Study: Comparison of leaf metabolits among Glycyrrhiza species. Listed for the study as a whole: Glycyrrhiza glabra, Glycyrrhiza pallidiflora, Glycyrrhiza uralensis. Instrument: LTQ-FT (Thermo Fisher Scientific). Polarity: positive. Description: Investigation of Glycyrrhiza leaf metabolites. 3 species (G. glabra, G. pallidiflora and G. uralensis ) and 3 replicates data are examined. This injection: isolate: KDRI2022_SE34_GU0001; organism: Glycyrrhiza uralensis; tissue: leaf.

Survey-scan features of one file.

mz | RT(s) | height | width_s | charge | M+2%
271.188 | 1341 | 1.8e4 | 7 | - | -
311.995 | 1341 | 1.8e4 | 30 | - | -
891.206 | 1342 | 6.3e4 | 9 | 1 | -
377.042 | 1342 | 3.4e4 | 15 | - | -
379.039 | 1342 | 3.0e4 | 16 | - | -
965.358 | 1342 | 2.1e4 | 29 | 1 | -
375.112 | 1342 | 1.6e4 | 17 | - | -
883.211 | 1345 | 5.1e4 | 24 | 1 | -
398.202 | 1345 | 2.0e4 | 4 | 1 | -
403.158 | 1348 | 1.9e4 | 11 | - | -
376.028 | 1349 | 3.5e4 | 113 | - | -
317.121 | 1349 | 1.5e4 | 13 | - | -
379.065 | 1351 | 9.0e4 | 6 | - | -
308.001 | 1351 | 5.2e4 | 32 | - | -
379.039 | 1354 | 2.7e4 | 10 | - | -
325.092 | 1355 | 1.5e4 | 12 | - | -
467.119 | 1358 | 2.4e4 | 12 | 1 | -
649.138 | 1359 | 2.4e4 | 11 | 1 | -
627.157 | 1361 | 6.9e4 | 9 | 1 | -
398.200 | 1361 | 2.5e4 | 14 | - | -
403.157 | 1361 | 2.1e4 | 6 | - | -
426.597 | 1364 | 2.4e4 | 9 | - | -
378.031 | 1364 | 1.6e4 | 78 | - | -
398.191 | 1367 | 2.5e4 | 9 | 1 | -
783.328 | 1367 | 2.4e4 | 6 | - | -
778.373 | 1367 | 2.1e4 | 6 | - | -
403.146 | 1367 | 2.0e4 | 9 | - | -
236.184 | 1369 | 2.3e4 | 41 | - | -
583.166 | 1369 | 1.8e4 | 13 | - | -
540.613 | 1370 | 1.6e4 | 41 | - | -
379.039 | 1372 | 2.8e4 | 31 | - | -
409.074 | 1372 | 2.0e4 | 29 | - | -
387.092 | 1372 | 2.0e4 | 17 | - | -
795.197 | 1377 | 9.5e4 | 11 | 1 | -
773.175 | 1377 | 7.7e4 | 11 | 1 | -
374.108 | 1377 | 3.5e4 | 12 | - | -
795.154 | 1377 | 2.9e4 | 11 | 1 | -
409.074 | 1377 | 2.9e4 | 14 | - | -
426.597 | 1377 | 2.5e4 | 10 | 2 | -
404.119 | 1377 | 1.9e4 | 19 | - | -
795.182 | 1377 | 1.7e4 | 11 | - | -
773.200 | 1379 | 3.5e4 | 12 | 1 | 29
810.401 | 1379 | 2.3e4 | 61 | - | -
271.188 | 1379 | 2.2e4 | 53 | - | -
584.140 | 1379 | 1.7e4 | 9 | - | -
379.100 | 1380 | 4.4e4 | 9 | - | -
379.064 | 1380 | 3.6e4 | 18 | - | -
311.995 | 1380 | 1.9e4 | 16 | - | -
727.209 | 1382 | 9.3e4 | 10 | 1 | -
735.176 | 1382 | 2.5e4 | 14 | - | -
727.174 | 1382 | 1.9e4 | 10 | 1 | -
441.071 | 1384 | 2.9e4 | 14 | - | -
797.183 | 1384 | 2.4e4 | 8 | - | -
376.092 | 1384 | 1.6e4 | 10 | - | -
379.100 | 1386 | 6.5e4 | 7 | - | -
649.139 | 1386 | 5.9e4 | 12 | 1 | -
627.129 | 1386 | 4.2e4 | 10 | 1 | -
1005.251 | 1386 | 3.9e4 | 6 | 1 | -
765.186 | 1386 | 3.4e4 | 14 | - | -
239.063 | 1386 | 2.6e4 | 8 | - | -
735.212 | 1386 | 2.0e4 | 8 | - | -
374.145 | 1386 | 1.8e4 | 7 | - | -
379.039 | 1389 | 2.9e4 | 14 | 1 | -
344.125 | 1389 | 1.9e4 | 7 | - | -
381.116 | 1391 | 1.9e4 | 15 | - | -
319.152 | 1391 | 1.9e4 | 9 | - | -
414.198 | 1392 | 3.2e4 | 12 | - | -
376.161 | 1392 | 2.7e4 | 9 | - | -
411.060 | 1392 | 1.8e4 | 6 | - | -
419.153 | 1393 | 4.7e4 | 10 | - | -
707.217 | 1395 | 1.7e4 | 10 | - | -
224.057 | 1395 | 1.7e4 | 8 | - | -
349.081 | 1396 | 5.3e4 | 14 | 1 | -
236.184 | 1396 | 2.4e4 | 25 | - | -
697.173 | 1396 | 2.3e4 | 12 | - | -
344.126 | 1398 | 7.2e4 | 14 | 1 | -
344.138 | 1398 | 5.4e4 | 14 | - | -
346.081 | 1398 | 4.3e4 | 10 | 2 | -
509.132 | 1398 | 4.2e4 | 8 | 2 | -
1017.258 | 1398 | 2.5e4 | 10 | 1 | -
675.160 | 1398 | 2.2e4 | 11 | - | -
670.205 | 1398 | 1.7e4 | 10 | 1 | -
670.235 | 1399 | 9.3e4 | 10 | 1 | -
345.139 | 1399 | 5.2e4 | 5 | - | -
327.108 | 1399 | 2.0e4 | 10 | - | -
672.182 | 1399 | 1.9e4 | 7 | 2 | -
691.156 | 1400 | 5.3e4 | 11 | 1 | -
411.060 | 1400 | 2.7e4 | 11 | - | -
224.058 | 1400 | 2.5e4 | 10 | 2 | -
935.383 | 1400 | 2.2e4 | 12 | 1 | -
973.969 | 1400 | 1.8e4 | 12 | - | -
349.094 | 1402 | 2.5e4 | 7 | - | -
456.244 | 1403 | 6.6e4 | 17 | 1 | -
542.170 | 1404 | 5.9e4 | 10 | 1 | -
349.184 | 1404 | 2.7e4 | 11 | - | -
344.228 | 1404 | 1.8e4 | 9 | - | -
945.266 | 1404 | 1.5e4 | 7 | - | -
379.039 | 1406 | 3.0e4 | 14 | - | -
439.205 | 1406 | 2.9e4 | 10 | - | -
456.230 | 1406 | 2.2e4 | 10 | - | -
461.185 | 1406 | 1.6e4 | 10 | - | -
311.995 | 1406 | 1.5e4 | 28 | - | -
843.221 | 1407 | 2.1e4 | 8 | - | -
609.271 | 1407 | 1.7e4 | 54 | - | -
597.158 | 1409 | 3.1e4 | 11 | 1 | -
380.033 | 1411 | 7.8e4 | 42 | - | -
439.158 | 1411 | 5.8e4 | 11 | 1 | -
399.165 | 1411 | 2.0e4 | 11 | - | -
434.202 | 1413 | 3.5e4 | 11 | - | -
633.144 | 1414 | 7.7e4 | 10 | 1 | -
271.188 | 1414 | 2.1e4 | 91 | - | -
433.134 | 1415 | 6.2e4 | 4 | - | -
409.074 | 1415 | 5.2e4 | 10 | - | -
611.136 | 1415 | 4.6e4 | 10 | 1 | -
455.116 | 1415 | 3.3e4 | 6 | - | -
1019.230 | 1415 | 1.6e4 | 8 | - | -
455.116 | 1421 | 7.6e4 | 8 | 1 | -
335.060 | 1421 | 3.6e4 | 20 | 2 | -
889.198 | 1421 | 2.3e4 | 22 | 1 | -
476.176 | 1421 | 2.0e4 | 10 | - | -
521.113 | 1421 | 1.8e4 | 7 | - | -
271.060 | 1421 | 1.7e4 | 13 | - | -
459.060 | 1421 | 1.6e4 | 22 | - | -
409.074 | 1422 | 7.0e4 | 9 | 1 | -
669.114 | 1422 | 2.5e4 | 20 | 1 | -
795.161 | 1422 | 2.2e4 | 9 | - | -
867.197 | 1422 | 1.9e4 | 18 | 1 | -
423.076 | 1422 | 1.9e4 | 20 | 2 | -
433.121 | 1422 | 1.9e4 | 11 | 1 | -
440.087 | 1422 | 1.8e4 | 8 | - | -
879.168 | 1422 | 1.6e4 | 7 | 1 | -
635.093 | 1422 | 1.5e4 | 20 | - | -
404.119 | 1424 | 5.8e4 | 21 | 1 | -
387.093 | 1424 | 4.4e4 | 20 | 1 | -
781.182 | 1424 | 4.1e4 | 11 | 1 | -
776.226 | 1424 | 3.9e4 | 11 | 1 | -
867.164 | 1424 | 2.8e4 | 20 | 1 | -
443.095 | 1424 | 1.8e4 | 16 | - | -
307.994 | 1424 | 1.6e4 | 90 | - | -
831.168 | 1424 | 1.5e4 | 13 | - | -
308.001 | 1425 | 6.2e4 | 67 | - | -
373.103 | 1425 | 4.7e4 | 12 | 1 | -
373.119 | 1425 | 3.0e4 | 8 | - | -
481.132 | 1425 | 2.6e4 | 13 | - | -
609.129 | 1425 | 1.9e4 | 11 | 2 | -
745.220 | 1425 | 1.5e4 | 10 | - | -
376.028 | 1427 | 3.8e4 | 89 | - | -
309.998 | 1427 | 3.8e4 | 142 | 1 | -
521.114 | 1427 | 3.5e4 | 10 | 2 | -
376.035 | 1427 | 2.6e4 | 28 | 1 | -
767.202 | 1427 | 1.9e4 | 10 | - | -
707.167 | 1427 | 1.6e4 | 10 | - | -
977.257 | 1429 | 2.2e4 | 11 | - | -
583.154 | 1429 | 2.2e4 | 32 | - | -
991.235 | 1429 | 1.7e4 | 18 | 1 | -
602.140 | 1429 | 1.5e4 | 10 | 2 | -
815.203 | 1429 | 1.5e4 | 14 | - | -
411.163 | 1431 | 7.9e4 | 11 | 1 | -
380.033 | 1431 | 7.6e4 | 83 | - | -
406.207 | 1431 | 4.8e4 | 9 | 1 | -
235.183 | 1431 | 1.6e4 | 15 | - | -
411.151 | 1431 | 1.5e4 | 9 | - | -
379.064 | 1433 | 3.7e4 | 7 | - | -
1155.279 | 1433 | 2.3e4 | 25 | 1 | 36
779.202 | 1434 | 3.5e4 | 9 | 1 | -
757.181 | 1434 | 2.4e4 | 11 | 1 | -
329.157 | 1434 | 2.1e4 | 9 | - | -
425.142 | 1436 | 9.3e4 | 11 | 1 | -
1002.348 | 1436 | 3.6e4 | 11 | 1 | -
420.175 | 1436 | 3.1e4 | 11 | - | -
420.193 | 1436 | 2.5e4 | 12 | - | -
357.082 | 1436 | 2.2e4 | 9 | - | -
776.263 | 1436 | 1.8e4 | 10 | - | -
425.130 | 1436 | 1.7e4 | 11 | - | -
583.178 | 1438 | 6.7e4 | 24 | 1 | 37
1007.303 | 1438 | 3.4e4 | 10 | 1 | -
605.140 | 1438 | 2.8e4 | 24 | 1 | -
633.143 | 1438 | 1.7e4 | 14 | - | -
583.143 | 1440 | 8.7e4 | 24 | 1 | -
1187.310 | 1440 | 3.1e4 | 16 | 1 | -
291.584 | 1440 | 2.1e4 | 26 | - | -
565.134 | 1440 | 1.7e4 | 20 | 1 | -
605.161 | 1440 | 1.6e4 | 24 | - | -
605.124 | 1441 | 4.4e4 | 24 | 1 | -
583.157 | 1441 | 3.6e4 | 20 | 1 | -
956.269 | 1441 | 2.0e4 | 14 | 1 | -
1182.354 | 1441 | 1.5e4 | 16 | 1 | -
379.064 | 1443 | 7.0e4 | 15 | 1 | -
961.224 | 1443 | 3.8e4 | 14 | 1 | -
355.102 | 1443 | 2.8e4 | 5 | - | -
374.108 | 1445 | 4.5e4 | 16 | - | -
439.218 | 1445 | 4.0e4 | 7 | - | -
461.200 | 1445 | 2.5e4 | 13 | - | -
292.090 | 1445 | 2.1e4 | 11 | - | -
456.244 | 1447 | 2.2e4 | 11 | - | -
647.162 | 1447 | 2.1e4 | 13 | - | -
355.103 | 1449 | 8.0e4 | 11 | 1 | -
645.183 | 1449 | 6.3e4 | 9 | 1 | -
291.080 | 1449 | 3.6e4 | 14 | - | -
372.129 | 1449 | 2.9e4 | 9 | - | -
